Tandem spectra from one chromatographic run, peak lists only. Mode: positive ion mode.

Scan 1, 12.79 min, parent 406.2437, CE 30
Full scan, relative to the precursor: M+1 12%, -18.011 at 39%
(52.342, 96)
(53.733, 85)
(76.363, 89)
(84.790, 79)
(99.080, 100)
(112.357, 85)
(138.646, 89)
(213.022, 90)
(281.137, 85)

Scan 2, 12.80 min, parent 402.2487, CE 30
(88.112, 67)
(102.128, 100)
(108.981, 40)
(155.048, 46)
(175.209, 46)
(215.972, 43)
(233.882, 42)
(334.834, 43)

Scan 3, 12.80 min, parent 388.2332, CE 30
(88.112, 100)
(117.437, 16)
(118.268, 16)
(140.143, 17)
(238.938, 18)

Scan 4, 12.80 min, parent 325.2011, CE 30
(100.994, 80)
(173.742, 100)

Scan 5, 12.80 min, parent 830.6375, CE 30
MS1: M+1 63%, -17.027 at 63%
(171.966, 8)
(184.073, 100)
(306.775, 9)
(341.105, 9)

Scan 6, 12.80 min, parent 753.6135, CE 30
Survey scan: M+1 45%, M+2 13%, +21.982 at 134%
(90.066, 3)
(117.877, 3)
(120.966, 9)
(164.009, 10)
(184.073, 100)
(568.066, 4)
(590.520, 8)
(612.511, 8)
(613.522, 6)

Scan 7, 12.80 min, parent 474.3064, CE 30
(51.927, 37)
(59.060, 54)
(88.112, 100)
(99.044, 42)
(205.067, 38)

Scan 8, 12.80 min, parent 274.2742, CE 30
(193.122, 36)
(205.963, 20)
(239.128, 46)
(274.274, 100)

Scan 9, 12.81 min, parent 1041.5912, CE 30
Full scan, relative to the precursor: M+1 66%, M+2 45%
(111.166, 100)
(240.972, 97)
(350.028, 95)

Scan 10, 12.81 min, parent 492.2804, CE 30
(53.236, 42)
(59.061, 64)
(88.112, 55)
(94.226, 39)
(102.128, 100)
(132.665, 46)
(221.457, 44)

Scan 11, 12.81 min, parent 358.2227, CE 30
(54.151, 30)
(55.683, 33)
(56.923, 26)
(88.112, 100)
(93.699, 29)
(104.432, 30)
(263.717, 27)

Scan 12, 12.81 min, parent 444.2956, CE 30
(60.643, 37)
(68.508, 38)
(88.112, 100)
(105.505, 42)
(166.440, 44)
(186.257, 44)
(197.115, 41)
(275.546, 36)
(358.421, 40)

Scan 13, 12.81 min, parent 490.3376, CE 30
(59.061, 47)
(88.112, 100)
(201.931, 33)
(207.207, 34)

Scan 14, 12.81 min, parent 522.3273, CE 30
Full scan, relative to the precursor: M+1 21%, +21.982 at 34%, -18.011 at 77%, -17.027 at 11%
(55.755, 87)
(132.221, 98)
(151.261, 80)
(199.150, 82)
(283.825, 95)
(359.498, 100)
(386.066, 98)

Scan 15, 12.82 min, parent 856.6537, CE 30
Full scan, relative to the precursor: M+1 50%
(184.073, 100)
(798.612, 8)

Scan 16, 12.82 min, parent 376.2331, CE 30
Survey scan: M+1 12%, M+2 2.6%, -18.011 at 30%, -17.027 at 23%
(69.935, 39)
(88.112, 100)
(97.065, 71)
(115.075, 63)
(118.983, 51)
(186.772, 52)
(192.943, 41)

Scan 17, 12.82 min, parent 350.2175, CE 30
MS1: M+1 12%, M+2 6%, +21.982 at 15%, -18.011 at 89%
(82.443, 77)
(194.873, 88)
(231.224, 100)
(294.925, 74)

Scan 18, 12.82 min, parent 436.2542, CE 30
(53.940, 14)
(113.097, 15)
(149.023, 100)
(252.255, 14)

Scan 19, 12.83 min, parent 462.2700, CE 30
(54.165, 62)
(58.862, 58)
(88.112, 100)
(120.634, 64)
(171.984, 68)

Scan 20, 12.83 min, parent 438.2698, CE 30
(54.945, 55)
(89.059, 100)
(181.229, 63)
(239.149, 98)
(262.738, 57)
(267.276, 66)
(279.818, 56)
(389.262, 58)

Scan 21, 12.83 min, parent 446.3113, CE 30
(59.060, 35)
(88.112, 100)
(183.165, 25)
(230.976, 29)
(231.913, 28)

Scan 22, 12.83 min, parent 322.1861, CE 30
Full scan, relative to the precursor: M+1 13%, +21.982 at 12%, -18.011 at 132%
(69.890, 100)
(72.020, 92)
(132.833, 92)
(162.089, 91)
(173.156, 88)

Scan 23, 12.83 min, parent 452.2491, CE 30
(78.160, 98)
(104.307, 85)
(150.124, 95)
(208.903, 98)
(327.214, 100)

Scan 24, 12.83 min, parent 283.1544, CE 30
(55.672, 100)
(65.206, 72)
(123.080, 100)
(269.115, 77)
(276.271, 68)

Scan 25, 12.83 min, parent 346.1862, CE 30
(75.767, 100)
(92.061, 82)
(97.065, 77)

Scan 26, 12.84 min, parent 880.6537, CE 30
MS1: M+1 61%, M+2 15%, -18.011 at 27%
(106.750, 8)
(113.222, 8)
(184.073, 100)
(261.935, 9)
(616.812, 9)

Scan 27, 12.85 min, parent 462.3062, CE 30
(59.061, 53)
(88.112, 100)
(97.100, 65)
(99.044, 60)

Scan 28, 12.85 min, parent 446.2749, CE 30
(88.112, 100)
(97.065, 34)
(102.127, 35)

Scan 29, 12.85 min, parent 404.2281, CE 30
(57.950, 32)
(88.112, 100)
(123.081, 37)
(160.978, 33)

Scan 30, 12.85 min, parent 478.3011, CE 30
(57.036, 14)
(80.356, 13)
(88.112, 100)
(290.347, 13)

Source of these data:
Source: Caenorhabditis elegans
Instrument: Thermo Orbitrap ID-X Tribrid
Study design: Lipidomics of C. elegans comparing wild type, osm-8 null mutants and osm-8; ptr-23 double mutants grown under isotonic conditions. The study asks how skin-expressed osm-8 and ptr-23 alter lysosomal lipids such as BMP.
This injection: method: positive mode lipidomics, C18; medium: NGM plates with OP50, 51 mM NaCl; material: whole worms (day 1 adults); time: day 1 adult; genotype: osm-8(dr170) ptr-23(dr180) double mutant
Project: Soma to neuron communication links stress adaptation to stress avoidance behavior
